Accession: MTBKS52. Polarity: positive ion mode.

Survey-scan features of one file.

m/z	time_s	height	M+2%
331.212	969	8.1e0	-
354.296	969	6.1e0	-
617.599	969	2.5e1	-
560.517	969	2.1e1	-
637.639	969	2.0e1	-
391.282	969	1.4e1	-
423.356	969	9.1e0	-
576.536	970	3.6e1	-
339.342	970	2.0e1	-
539.539	970	1.7e1	-
715.210	970	1.7e1	-
115.967	970	1.3e1	-
183.961	970	1.1e1	-
602.566	970	2.5e1	-
563.543	970	2.0e1	-
687.660	970	1.0e1	-
623.517	970	7.8e0	-
140.998	971	3.8e1	-
554.568	971	3.2e1	-
273.166	971	3.0e1	-
136.019	971	1.3e1	-
612.540	971	1.3e1	-
494.822	971	1.0e1	-
101.511	971	8.1e0	-
599.536	971	8.0e0	-
562.518	971	3.0e1	-
522.501	971	2.1e1	-
102.086	971	1.7e1	-
601.553	971	1.6e1	-
604.582	972	3.5e1	-
582.591	972	3.3e1	-
610.624	972	3.3e1	-
658.621	972	2.3e1	-
105.959	972	1.0e1	-
616.578	972	2.9e1	-
591.558	972	2.3e1	-
103.958	972	2.3e1	-
676.688	972	2.1e1	-
484.489	972	1.7e1	-
561.509	972	1.5e1	-
581.576	973	2.2e1	-
644.609	973	2.0e1	-
661.644	973	1.8e1	-
112.087	973	1.6e1	-
112.113	973	8.1e0	-
100.963	973	7.1e0	-
568.578	973	3.7e1	-
620.613	973	3.4e1	-
595.596	973	3.0e1	-
140.994	973	2.7e1	-
690.669	973	1.8e1	-
241.891	973	1.0e1	-
653.560	973	9.1e0	-
724.674	973	8.1e0	-
520.481	974	2.0e1	-
589.554	974	1.8e1	-
617.574	974	1.3e1	-
494.474	974	1.0e1	-
577.542	974	2.4e1	-
560.507	974	2.3e1	-
674.652	974	1.8e1	-
608.604	975	3.7e1	-
406.322	975	2.9e1	-
602.559	975	2.3e1	-
244.886	975	7.1e0	-
136.023	975	2.2e1	-
112.516	975	1.8e1	-
486.488	975	7.1e0	-
650.664	976	3.3e1	-
634.143	976	3.3e1	-
662.648	976	2.0e1	-
575.521	976	1.7e1	-
165.997	976	1.1e1	-
630.592	977	3.0e1	-
596.611	977	2.8e1	-
633.609	977	1.8e1	-
651.654	977	1.8e1	-
637.656	977	1.3e1	-
523.485	977	1.2e1	-
619.427	977	1.2e1	-
639.667	977	1.1e1	-
494.463	977	1.1e1	-
546.503	977	2.2e1	-
336.325	978	2.3e1	-
639.647	978	1.9e1	-
551.528	978	1.4e1	-
648.639	978	2.9e1	-
660.636	978	2.3e1	-
526.529	978	2.3e1	-
110.020	978	1.8e1	-
506.460	978	1.0e1	-
554.565	979	3.5e1	-
603.564	979	2.0e1	-
157.083	979	1.7e1	-
629.571	979	1.4e1	-
560.505	979	1.3e1	-
541.553	979	1.2e1	-
492.443	979	7.9e0	-
590.564	979	2.9e1	-
136.020	979	2.0e1	-
647.639	979	1.5e1	-
707.489	979	7.1e0	-
582.581	980	3.3e1	-
537.517	980	1.7e1	-
593.568	980	1.7e1	-
547.491	980	1.2e1	-
498.505	980	1.2e1	-
101.505	980	6.1e0	-
567.555	980	2.0e1	-
521.483	980	1.2e1	-
413.275	981	2.3e1	-
640.575	981	1.9e1	-
625.662	981	1.4e1	-
129.988	981	9.1e0	-
519.443	981	9.1e0	-
597.487	981	5.1e0	-
662.658	981	2.4e1	-
638.634	981	2.4e1	-
406.324	981	2.3e1	-
666.681	981	1.8e1	-
339.334	981	1.5e1	-
559.486	981	1.3e1	-
556.580	981	1.2e1	-
112.111	981	1.1e1	-
566.558	982	3.6e1	-
636.629	982	2.9e1	-
111.517	982	2.0e1	-
563.529	982	2.0e1	-
569.584	982	1.7e1	-
124.086	982	1.3e1	-
744.715	982	6.1e0	-
813.197	982	5.1e0	-
609.605	982	2.3e1	-
140.995	982	2.1e1	-
676.660	982	2.0e1	-
496.479	982	1.9e1	-
105.957	982	1.7e1	-
112.517	982	1.5e1	-
245.883	982	1.3e1	-
113.014	983	1.5e1	-
241.880	983	1.4e1	-
927.232	983	1.0e1	-
102.126	983	3.1e1	-
596.600	983	2.8e1	-
612.546	983	1.2e1	-
173.083	983	9.1e0	-
736.671	983	5.1e0	-
588.539	984	2.8e1	-
688.663	984	1.8e1	-
339.352	984	1.6e1	-
397.290	984	6.1e0	-
624.637	984	2.2e1	-
186.981	984	2.2e1	-
548.512	984	2.1e1	-
526.539	985	2.0e1	-
649.648	985	1.2e1	-
124.090	985	1.1e1	-
716.704	985	1.0e1	-
538.526	985	3.5e1	-
604.583	985	3.1e1	-
526.527	985	2.4e1	-
603.549	985	1.8e1	-
229.138	985	1.5e1	-
110.016	985	1.5e1	-
496.468	985	1.2e1	-
602.564	986	2.2e1	-
520.470	986	1.5e1	-
706.697	986	1.4e1	-
521.465	986	1.2e1	-
564.538	987	3.0e1	-
540.545	987	2.5e1	-
619.599	987	2.0e1	-
560.505	987	1.8e1	-
704.710	987	1.0e1	-
139.989	987	3.8e1	-
590.556	987	2.9e1	-
567.557	987	2.4e1	-
539.543	987	1.9e1	-
595.614	987	1.4e1	-
573.490	987	1.3e1	-
500.512	987	1.0e1	-
644.602	988	2.1e1	-
149.937	988	1.1e1	-
730.712	988	9.4e0	-
438.390	988	7.1e0	-
554.571	988	3.2e1	-
582.589	988	2.9e1	-
636.640	988	2.4e1	-
111.521	988	1.8e1	-
105.953	988	1.2e1	-
142.992	988	8.1e0	-
634.626	989	2.6e1	-
596.600	989	2.3e1	-
170.097	989	1.5e1	-
728.703	989	1.4e1	-
610.630	989	2.6e1	-
611.631	989	1.8e1	-
692.686	989	1.4e1	-
702.666	989	1.3e1	-
927.238	989	1.2e1	-
101.508	989	4.4e0	-
624.201	990	3.3e1	-
184.983	990	2.9e1	-
157.085	990	1.8e1	-
613.189	990	1.8e1	-
112.089	990	1.6e1	-
589.533	990	1.4e1	-
129.988	990	1.0e1	-
620.605	990	3.8e1	-
606.588	990	3.2e1	-
660.655	990	1.5e1	-
498.510	990	1.2e1	-
145.955	990	1.1e1	-
658.616	991	2.1e1	-
229.136	991	1.9e1	-
110.021	991	1.7e1	-
617.594	991	1.5e1	-
509.474	991	1.0e1	-
100.015	991	6.1e0	-
143.964	991	3.8e1	-
624.643	991	2.0e1	-
560.518	991	1.5e1	-
615.564	991	1.1e1	-
341.261	991	6.5e0	-
622.609	992	3.3e1	-
103.958	992	2.8e1	-
645.606	992	1.4e1	-
708.588	992	8.1e0	-
251.186	992	7.1e0	-
591.565	992	2.3e1	-
524.511	992	2.1e1	-
399.303	992	1.7e1	-
640.200	992	1.2e1	-
698.655	992	1.1e1	-
566.560	993	3.3e1	-
618.589	993	2.7e1	-
217.107	993	2.6e1	-
595.596	993	2.0e1	-
585.515	993	1.0e1	-
592.585	994	3.1e1	-
574.529	994	1.9e1	-
359.240	994	1.6e1	-
452.400	994	8.1e0	-
112.516	994	8.1e0	-
582.598	994	2.0e1	-
580.570	995	3.7e1	-
552.539	995	3.1e1	-
568.574	995	2.7e1	-
553.554	995	1.9e1	-
688.683	995	1.3e1	-
666.687	995	1.3e1	-
549.520	995	1.0e1	-
642.585	995	1.0e1	-
505.443	995	9.1e0	-
644.612	995	1.8e1	-
627.570	995	1.3e1	-
393.300	995	1.0e1	-
124.085	995	8.1e0	-
463.380	995	7.1e0	-
497.488	995	7.1e0	-
102.127	996	3.8e1	-
406.326	996	2.5e1	-
595.608	996	1.6e1	-
171.151	996	1.2e1	-
527.530	996	9.1e0	-
622.616	997	2.8e1	-
632.602	997	2.3e1	-
549.508	997	1.8e1	-
662.654	997	1.7e1	-
215.130	997	1.4e1	-
112.086	997	1.3e1	-
511.492	997	1.0e1	-
620.624	998	3.1e1	-
136.022	998	1.9e1	-
537.508	998	1.5e1	-
535.482	998	1.3e1	-
547.489	998	1.3e1	-
526.427	998	1.2e1	-
548.505	999	2.3e1	-
129.991	999	1.3e1	-
533.485	999	1.3e1	-
398.326	999	8.1e0	-
524.504	999	1.9e1	-
526.531	999	1.5e1	-
112.019	1000	2.2e1	-
139.984	1000	1.9e1	-
638.656	1000	1.7e1	-
443.343	1000	2.3e1	-
661.651	1000	1.0e1	-
805.541	1001	2.4e1	-
399.312	1001	2.1e1	-
546.506	1001	1.3e1	-
149.929	1001	1.3e1	-
698.680	1001	8.5e0	-
694.701	1002	1.0e1	-
604.583	1002	3.1e1	-
568.579	1002	2.2e1	-
624.654	1002	2.0e1	-
574.542	1002	1.8e1	-
531.403	1002	1.6e1	-
651.674	1002	1.1e1	-
629.572	1002	8.1e0	-
105.954	1003	1.2e1	-
554.566	1003	2.5e1	-
538.533	1003	2.4e1	-
257.138	1003	1.0e1	-
407.321	1003	8.1e0	-
331.213	1003	6.1e0	-
636.636	1004	2.6e1	-
579.564	1004	2.0e1	-
265.963	1004	1.5e1	-
566.561	1004	2.9e1	-
638.671	1004	1.4e1	-
639.639	1004	1.4e1	-
519.457	1004	1.2e1	-
513.501	1004	7.7e0	-
129.993	1005	1.6e1	-
105.956	1005	1.1e1	-
562.531	1005	2.4e1	-
508.466	1005	1.0e1	-
215.130	1006	1.6e1	-
359.246	1006	1.5e1	-
646.615	1006	2.7e1	-
651.649	1006	1.5e1	-
143.960	1006	1.4e1	-
609.609	1006	1.3e1	-
574.527	1007	2.3e1	-
250.173	1007	1.9e1	-
612.638	1007	1.7e1	-
158.960	1007	1.1e1	-
217.104	1007	2.5e1	-
399.309	1007	2.4e1	-
592.569	1007	2.4e1	-
664.654	1007	1.8e1	-
656.606	1007	1.4e1	-
112.088	1007	1.2e1	-
338.343	1008	3.5e1	-
644.599	1008	1.7e1	-
279.159	1008	1.3e1	-
485.354	1008	9.1e0	-
730.726	1008	8.1e0	-
717.688	1008	7.1e0	-
608.605	1008	3.2e1	-
610.604	1008	2.2e1	-
102.091	1008	1.8e1	-
523.496	1008	1.4e1	-
663.486	1008	1.3e1	-
331.209	1008	1.1e1	-
511.498	1008	8.1e0	-
576.548	1009	2.7e1	-
577.544	1009	1.9e1	-
259.161	1009	1.2e1	-
157.086	1009	9.9e0	-
507.357	1009	7.8e0	-
273.168	1010	3.7e1	-
568.573	1010	2.8e1	-
593.455	1010	1.5e1	-
149.934	1010	1.0e1	-
257.149	1010	1.0e1	-
606.600	1010	3.4e1	-
576.541	1010	2.8e1	-
541.129	1010	2.6e1	-
616.557	1010	1.4e1	-
559.503	1010	1.1e1	-
550.177	1011	1.4e1	-
146.981	1011	3.8e1	-
574.538	1011	1.8e1	-
498.496	1011	1.7e1	-
124.086	1011	1.5e1	-
173.077	1011	1.1e1	-
583.486	1011	1.1e1	-
510.505	1012	1.7e1	-
259.155	1012	1.0e1	-
631.601	1012	9.1e0	-
527.412	1012	1.1e1	-
634.614	1013	2.6e1	-
648.652	1013	1.9e1	-
102.089	1013	1.8e1	-
607.589	1013	1.7e1	-
129.988	1013	1.6e1	-
359.235	1013	1.5e1	-
355.273	1013	1.5e1	-
582.592	1013	2.8e1	-
553.543	1013	1.7e1	-
522.499	1013	1.5e1	-
636.636	1014	3.2e1	-
619.580	1014	1.6e1	-
600.548	1014	1.4e1	-
182.195	1014	2.5e1	-
630.587	1014	2.2e1	-
554.565	1014	2.1e1	-
567.447	1014	5.1e0	-
578.567	1015	3.6e1	-
648.638	1015	3.2e1	-
566.555	1015	2.6e1	-
664.660	1015	2.4e1	-
567.562	1015	1.8e1	-
170.101	1015	1.3e1	-
623.648	1015	1.3e1	-
564.536	1015	3.3e1	-
